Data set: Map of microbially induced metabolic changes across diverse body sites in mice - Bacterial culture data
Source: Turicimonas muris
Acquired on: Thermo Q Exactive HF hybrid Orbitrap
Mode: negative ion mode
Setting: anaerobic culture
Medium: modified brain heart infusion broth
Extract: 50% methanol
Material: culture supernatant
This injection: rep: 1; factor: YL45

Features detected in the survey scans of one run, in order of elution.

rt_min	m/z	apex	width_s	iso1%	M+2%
6.31	113.007	4.4e4	3	-	-
6.31	314.134	3.2e4	4	-	-
6.31	256.919	2.0e4	30	-	-
6.31	112.975	1.8e4	8	-	-
6.32	180.875	7.6e4	32	8	49
6.32	510.905	2.2e4	17	-	-
6.32	249.804	2.0e4	23	-	-
6.32	316.165	1.8e4	5	-	-
6.32	384.152	1.3e4	4	-	-
6.33	356.006	3.8e4	3	-	-
6.33	224.998	1.9e4	27	-	-
6.33	344.217	1.1e4	5	-	-
6.34	84.990	1.1e5	3	-	-
6.34	151.996	3.2e4	30	-	-
6.34	464.876	1.3e4	15	-	-
6.34	423.944	1.2e4	8	-	-
6.35	494.153	4.0e4	14	-	-
6.35	666.838	2.6e4	14	-	-
6.35	331.001	2.3e4	10	-	-
6.35	396.893	1.2e4	14	-	-
6.36	181.976	1.1e5	21	-	-
6.36	113.007	9.3e4	4	-	-
6.36	589.898	5.3e4	12	-	-
6.36	328.902	3.1e4	27	-	-
6.36	112.993	3.1e4	8	-	-
6.36	235.119	2.6e4	5	-	-
6.36	664.869	2.3e4	9	-	-
6.36	673.860	2.3e4	12	-	-
6.36	234.100	1.6e4	6	-	-
6.36	725.873	1.4e4	8	-	-
6.36	496.947	1.3e4	12	-	-
6.37	279.108	9.9e4	6	16	-
6.37	250.963	8.8e4	22	-	-
6.37	182.976	4.2e4	23	-	-
6.37	494.931	3.8e4	16	-	-
6.37	562.918	3.0e4	11	-	-
6.37	112.975	3.0e4	6	-	-
6.37	112.978	2.8e4	5	-	-
6.37	249.032	2.7e4	6	-	-
6.37	630.905	2.1e4	7	-	-
6.37	698.863	1.9e4	6	-	-
6.37	146.908	1.8e4	12	-	-
6.37	317.050	1.7e4	6	-	-
6.37	734.825	1.6e4	10	-	-
6.38	557.257	6.3e4	6	26	-
6.38	422.937	3.6e4	6	-	-
6.38	510.879	2.4e4	13	-	-
6.38	355.957	2.4e4	24	-	-
6.38	732.856	1.8e4	6	-	-
6.38	423.944	1.7e4	12	-	-
6.38	630.875	1.5e4	6	-	-
6.38	690.876	1.3e4	4	-	-
6.38	427.169	1.3e4	18	-	-
6.39	292.985	2.7e4	25	-	-
6.39	360.972	2.6e4	22	-	-
6.39	682.811	2.2e4	18	-	-
6.39	693.231	1.8e4	6	-	-
6.39	424.935	1.8e4	6	-	-
6.39	428.959	1.7e4	19	-	-
6.39	646.879	1.7e4	16	-	-
6.39	152.977	1.4e4	28	-	-
6.39	630.127	1.2e4	13	-	-
6.39	698.893	1.1e4	7	-	-
6.40	620.843	1.1e5	20	14	15
6.40	724.869	1.0e5	9	-	-
6.40	598.850	4.9e4	20	14	-
6.40	265.936	3.8e4	22	-	-
6.40	625.244	2.3e4	7	28	-
6.40	578.892	2.2e4	13	-	-
6.40	324.906	2.0e4	25	-	-
6.40	578.866	1.6e4	12	-	-
6.40	100.933	1.4e4	13	-	-
6.40	624.034	1.1e4	17	-	-
6.41	740.843	9.3e4	11	14	-
6.41	530.863	8.0e4	20	-	-
6.41	426.944	6.0e4	18	-	-
6.41	369.176	3.8e4	5	18	-
6.41	392.894	3.3e4	20	-	-
6.41	287.970	3.0e4	25	-	-
6.41	704.804	2.3e4	15	-	-
6.41	179.883	1.9e4	34	-	-
6.41	562.140	1.8e4	14	-	-
6.41	706.850	1.7e4	8	-	-
6.41	551.281	1.4e4	6	-	-
6.41	674.854	1.3e4	12	-	-
6.41	491.931	1.3e4	13	-	-
6.41	437.163	1.2e4	4	-	-
6.41	714.866	1.1e4	3	-	-
6.42	688.830	8.0e4	17	11	19
6.42	266.931	6.2e4	23	-	-
6.42	129.975	3.2e4	30	-	-
6.42	486.866	2.7e4	21	-	-
6.42	590.899	2.2e4	7	-	-
6.43	192.928	3.3e4	2	-	-
6.43	327.905	1.9e4	25	-	-
6.43	348.118	1.5e4	4	-	-
6.43	229.118	1.5e4	6	-	-
6.43	330.898	1.4e4	24	-	-
6.43	251.803	1.4e4	15	-	-
6.44	112.995	3.1e4	9	-	-
